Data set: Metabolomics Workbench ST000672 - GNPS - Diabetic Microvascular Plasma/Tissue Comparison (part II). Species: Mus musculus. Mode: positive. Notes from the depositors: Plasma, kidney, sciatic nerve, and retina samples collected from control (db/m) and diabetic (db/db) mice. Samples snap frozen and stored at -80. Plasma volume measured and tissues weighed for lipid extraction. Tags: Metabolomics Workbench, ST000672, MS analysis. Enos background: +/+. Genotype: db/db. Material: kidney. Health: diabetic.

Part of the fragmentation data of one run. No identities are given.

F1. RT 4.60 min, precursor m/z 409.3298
Mass Abundance
57.075 14
59.063 11
71.087 34
72.092 8
88.113 12
113.135 22
114.137 9
121.028 15
122.031 11
149.023 827
150.026 439
167.034 106
168.036 54
195.123 10
261.151 23
262.155 23
279.159 58
280.163 79
305.134 9
308.192 9
326.193 9
351.205 17
391.246 28
391.281 9
392.287 763
409.328 999

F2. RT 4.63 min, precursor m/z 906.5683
Mass Abundance
131.087 5
209.136 6
211.144 5
227.178 7
269.224 5
293.226 14
311.236 21
385.273 137
561.297 15
600.510 19
695.498 114
713.508 67
772.372 5
821.528 6
848.578 6
889.550 10
903.684 7
906.563 999

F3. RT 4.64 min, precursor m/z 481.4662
Mass Abundance
59.064 186
88.114 999
89.103 57
89.114 200
89.122 172
90.117 58
132.134 70
436.417 759
481.461 266

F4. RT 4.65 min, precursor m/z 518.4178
Mass Abundance
59.069 24
83.090 9
100.113 393
313.276 18
360.313 175
459.248 165
501.348 23
501.371 46
518.422 999

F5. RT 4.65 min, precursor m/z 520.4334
Mass Abundance
60.085 16
88.117 29
102.130 999
104.109 21
130.089 95
252.264 33
256.266 100
264.264 220
264.284 68
337.265 153
503.305 280
503.328 47

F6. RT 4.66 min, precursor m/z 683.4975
Mass Abundance
293.197 59
293.214 117
413.268 35
683.506 999

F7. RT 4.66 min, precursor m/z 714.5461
Mass Abundance
252.268 25
256.261 16
264.268 398
282.280 47
324.323 10
490.502 33
502.501 98
520.507 999
573.454 17
573.477 11
714.545 587

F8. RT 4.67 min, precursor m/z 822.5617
Mass Abundance
184.072 135
639.485 9
639.505 7
647.530 5
649.506 8
663.500 18
681.509 22
706.422 6
763.492 9
786.510 7
804.545 327
822.557 999

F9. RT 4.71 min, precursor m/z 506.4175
Mass Abundance
88.077 9
88.113 618
116.106 10
116.145 14
367.338 7
377.191 8
432.375 10
433.242 10
433.384 52
489.314 24
506.419 999

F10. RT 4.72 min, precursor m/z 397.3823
Mass Abundance
59.064 66
88.114 48
93.066 16
95.083 42
101.114 34
102.131 26
109.103 36
119.091 9
147.119 52
155.030 105
159.124 43
173.042 180
181.093 11
189.165 88
200.129 24
255.134 55
261.258 14
285.166 79
285.178 166
296.182 59
298.181 44
310.188 15
310.224 60
380.368 25
397.385 999

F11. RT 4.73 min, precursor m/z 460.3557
Mass Abundance
74.106 64
159.065 297
383.304 73
383.316 310
429.695 77
443.399 157
460.355 999

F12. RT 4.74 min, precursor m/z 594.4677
Mass Abundance
88.115 28
100.109 34
104.108 46
135.111 15
177.171 42
184.073 300
189.164 17
203.177 36
257.231 54
258.105 27
261.264 27
355.071 24
396.115 42
397.385 999
399.356 25
411.381 103
457.015 18
479.338 37
499.085 19
576.409 35
576.439 176
576.466 15
577.404 30
592.558 51

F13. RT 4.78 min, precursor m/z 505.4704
Mass Abundance
84.083 6
115.088 23
123.116 39
366.335 53
432.378 206
445.356 32
505.474 999

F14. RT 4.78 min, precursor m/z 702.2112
Mass Abundance
147.066 24
184.073 71
207.031 25
223.063 117
223.075 16
241.077 17
266.999 173
268.983 24
281.049 227
285.001 18
297.081 68
315.087 19
339.042 20
341.015 370
355.069 569
371.099 486
371.128 27
429.084 208
429.096 29
429.105 51
445.115 452
445.145 37
519.133 89
667.163 121
667.185 93
667.497 28
684.574 71
702.210 999

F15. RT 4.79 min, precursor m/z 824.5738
Mass Abundance
184.073 119
185.079 9
341.302 9
345.194 5
470.148 5
547.486 6
641.516 7
665.484 7
665.507 11
683.517 13
708.465 6
737.393 8
739.541 5
765.479 10
765.521 5
778.547 9
788.509 13
790.522 5
790.560 29
790.621 7
806.509 12
806.558 163
806.624 7
824.569 999

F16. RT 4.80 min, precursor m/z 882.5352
Mass Abundance
184.074 56
283.024 29
491.398 25
491.424 13
491.457 19
492.398 47
492.487 38
572.309 14
598.493 14
598.534 35
697.514 855
697.579 15
735.421 113
822.420 94
822.445 57
824.570 242
844.422 25
850.980 25
882.523 999

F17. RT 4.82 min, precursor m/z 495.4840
Mass Abundance
59.065 270
100.113 44
102.122 33
103.134 22
413.265 999
477.331 96
478.423 48

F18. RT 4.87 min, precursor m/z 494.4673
Mass Abundance
59.062 191
88.114 76
100.114 17
102.129 495
103.086 13
103.132 180
104.073 33
104.107 7
104.112 18
104.136 31
123.082 7
129.051 15
184.075 18
198.112 14
243.120 20
251.044 16
407.254 35
434.385 27
476.292 14
477.272 29
477.308 77
477.375 21
494.467 999

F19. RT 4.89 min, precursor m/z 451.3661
Mass Abundance
59.064 999
60.063 227
60.085 114
88.114 138
102.130 869
352.352 551
391.057 145
410.358 892
410.389 149

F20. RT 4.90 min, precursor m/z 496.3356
Mass Abundance
59.064 90
60.063 11
184.078 148
244.010 91
283.170 123
414.276 644
496.335 999

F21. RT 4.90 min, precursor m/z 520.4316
Mass Abundance
59.067 132
88.115 549
100.113 132
102.131 999
130.140 39
172.133 90
184.080 70
413.265 104
503.294 307

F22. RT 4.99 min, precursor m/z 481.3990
Mass Abundance
88.111 240
88.121 38
89.116 113
89.123 85
90.125 57
109.107 63
177.096 106
308.295 140
320.228 36
436.390 42
440.357 84
446.368 999
464.352 215
464.402 345
481.406 761

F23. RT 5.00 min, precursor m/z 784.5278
Mass Abundance
184.074 110
313.271 8
359.258 8
393.269 5
597.486 8
598.482 6
599.498 223
625.514 5
643.470 133
643.529 19
725.403 6
766.540 9
766.568 21
784.516 999

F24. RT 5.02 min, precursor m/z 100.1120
Mass Abundance
53.043 56
53.048 12
55.058 917
55.078 16
55.965 11
58.030 27
58.069 32
59.058 11
83.087 816
100.114 999

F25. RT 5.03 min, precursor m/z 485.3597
Mass Abundance
59.063 41
88.111 25
219.062 39
425.324 34
425.346 332
468.397 29
485.359 999

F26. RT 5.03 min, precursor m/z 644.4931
Mass Abundance
89.062 20
133.089 52
177.111 25
221.140 21
285.257 16
313.254 17
371.242 45
459.278 243
545.154 22
609.495 58
627.299 12
627.463 24
644.488 999

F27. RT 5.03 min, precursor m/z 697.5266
Mass Abundance
146.978 9
184.073 36
492.462 8
514.458 199
638.448 240
697.520 999

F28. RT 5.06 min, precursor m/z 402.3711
Mass Abundance
57.077 12
83.085 90
88.109 100
109.097 34
123.123 55
147.121 80
173.143 87
283.261 42
311.267 87
342.098 30
367.330 469
385.351 999

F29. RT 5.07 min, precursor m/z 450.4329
Mass Abundance
57.073 35
59.062 999
60.063 114
60.071 33
60.083 170
71.083 58
83.090 24
84.091 48
85.098 18
85.109 24
88.109 28
97.102 26
127.149 15
149.026 163
167.035 26
275.172 33
289.181 45
293.191 102
351.336 111
351.374 25
391.286 91
392.279 39
415.388 269
415.416 40
433.329 348
433.388 27
433.409 271
450.433 797

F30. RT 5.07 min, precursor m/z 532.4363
Mass Abundance
59.065 36
83.087 11
89.068 89
100.112 355
100.121 59
143.015 70
197.084 50
277.211 157
369.355 124
403.236 47
433.319 73
449.260 100
497.407 79
515.334 120
515.370 160
515.408 374
532.443 999

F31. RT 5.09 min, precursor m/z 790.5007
Mass Abundance
184.072 273
313.260 16
337.272 767
339.287 999
601.508 60
605.551 51
647.511 55
649.516 113
703.583 24
732.568 49
737.495 28
755.494 31
755.525 82
772.540 55
772.623 14
773.411 13
773.524 324
787.978 13

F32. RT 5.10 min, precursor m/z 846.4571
Mass Abundance
184.074 61
223.968 14
367.195 266
413.268 12
414.284 12
503.185 36
623.498 20
756.976 13
759.424 916
787.475 29
788.550 16
788.585 22
788.622 14
828.555 14
828.577 14
846.457 999

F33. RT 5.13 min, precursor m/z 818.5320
Mass Abundance
184.073 610
185.075 24
385.276 29
490.305 22
508.301 33
597.472 20
619.486 28
623.499 999
625.516 24
730.506 21
731.465 19
760.541 53
760.566 22
760.588 80
782.573 37
782.590 20
784.582 321
800.574 585
800.644 24

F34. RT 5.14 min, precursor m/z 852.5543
Mass Abundance
184.073 122
575.502 999
834.603 19
835.529 146
852.553 869

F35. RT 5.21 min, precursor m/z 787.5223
Mass Abundance
184.073 60
185.078 8
313.274 21
314.277 33
315.280 25
316.282 9
575.503 11
599.499 21
600.503 225
600.585 7
601.509 175
602.511 584
646.489 27
729.522 56
770.524 13
787.521 999

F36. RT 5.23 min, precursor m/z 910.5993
Mass Abundance
184.074 103
725.544 17
852.551 999
910.605 276

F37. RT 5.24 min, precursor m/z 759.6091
Mass Abundance
184.073 300
683.548 13
701.556 999

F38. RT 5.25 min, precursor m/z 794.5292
Mass Abundance
124.998 50
184.073 999
185.080 74
313.278 68
599.500 830
653.501 53
699.253 82
735.473 62
736.577 83
776.506 112

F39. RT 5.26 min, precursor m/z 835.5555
Mass Abundance
184.074 10
339.289 11
575.500 25
649.515 257
650.521 999
694.491 26
818.530 24

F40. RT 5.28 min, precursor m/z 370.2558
Mass Abundance
55.058 6
67.058 6
82.066 6
86.097 19
96.082 5
118.921 62
136.932 29
156.074 9
162.947 307
184.068 9
222.020 60
239.138 25
252.149 11
260.237 7
262.252 128
264.273 9
294.208 7
294.229 7
328.173 7
331.713 19
353.333 8
355.259 21
361.249 242
370.257 999

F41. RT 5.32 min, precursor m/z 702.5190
Mass Abundance
86.098 30
125.000 84
166.063 15
184.073 999
185.076 414
684.550 124
700.322 65

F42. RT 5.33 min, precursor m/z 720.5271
Mass Abundance
184.075 39
262.253 11
280.265 18
346.012 8
461.791 20
500.483 103
501.488 18
518.492 92
519.497 13
650.424 12
654.418 7
680.436 32
681.425 6
690.994 61
691.498 29
718.225 6
720.532 999

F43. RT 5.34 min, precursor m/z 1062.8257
Mass Abundance
184.074 172
540.477 59
664.464 141
665.474 30
683.572 12
699.321 12
701.560 999
702.561 126
702.593 11
712.536 19
723.541 738
724.539 110
804.068 23
804.612 14
847.522 16
1045.669 11
1062.820 604

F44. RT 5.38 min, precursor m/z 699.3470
Mass Abundance
184.073 999
337.270 76
338.268 44
363.252 57
515.475 54
516.470 324
516.507 27
558.467 42
561.481 56
640.465 240
640.484 135
664.496 46
664.545 77
681.534 78
682.450 47
689.565 31
697.525 227

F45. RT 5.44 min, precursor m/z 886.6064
Mass Abundance
184.073 111
626.521 31
701.548 60
828.551 999

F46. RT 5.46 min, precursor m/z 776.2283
Mass Abundance
184.075 283
185.077 20
207.034 20
223.063 53
267.000 65
281.053 143
297.082 52
341.017 162
355.069 342
371.100 346
389.111 19
415.039 31
429.089 154
445.121 198
503.106 139
519.143 53
593.452 24
625.520 22
626.518 22
635.489 19
635.509 21
689.556 77
701.559 35
717.443 24
723.539 44
741.198 128
774.098 27
776.229 999

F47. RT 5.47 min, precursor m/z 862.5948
Mass Abundance
184.074 121
585.523 144
677.550 20
804.552 999
845.554 47
862.601 271

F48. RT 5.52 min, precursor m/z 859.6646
Mass Abundance
184.073 111
262.050 6
283.019 7
413.269 7
623.502 13
625.521 35
799.495 12
801.584 9
841.543 6
841.652 16
859.662 999

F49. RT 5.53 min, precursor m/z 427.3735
Mass Abundance
59.066 17
71.092 19
88.115 105
100.115 89
121.097 148
139.119 40
185.117 999
185.140 152
199.106 126
297.230 193
315.253 675
427.375 501

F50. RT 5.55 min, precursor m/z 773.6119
Mass Abundance
125.000 13
184.073 456
185.077 32
203.182 15
269.224 18
313.274 41
314.277 36
361.275 54
362.282 70
386.275 30
388.271 14
496.333 25
497.349 29
502.299 78
503.294 116
575.514 23
588.525 40
599.511 94
600.505 999
601.515 135
632.474 16
713.534 26
741.529 21
742.556 27
756.520 136
756.557 17
771.113 23
773.613 877

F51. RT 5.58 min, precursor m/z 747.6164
Mass Abundance
124.998 30
184.074 454
185.076 29
300.255 14
465.345 53
496.321 18
562.520 23
575.494 19
606.448 19
606.529 24
689.556 999
729.591 16
730.490 21
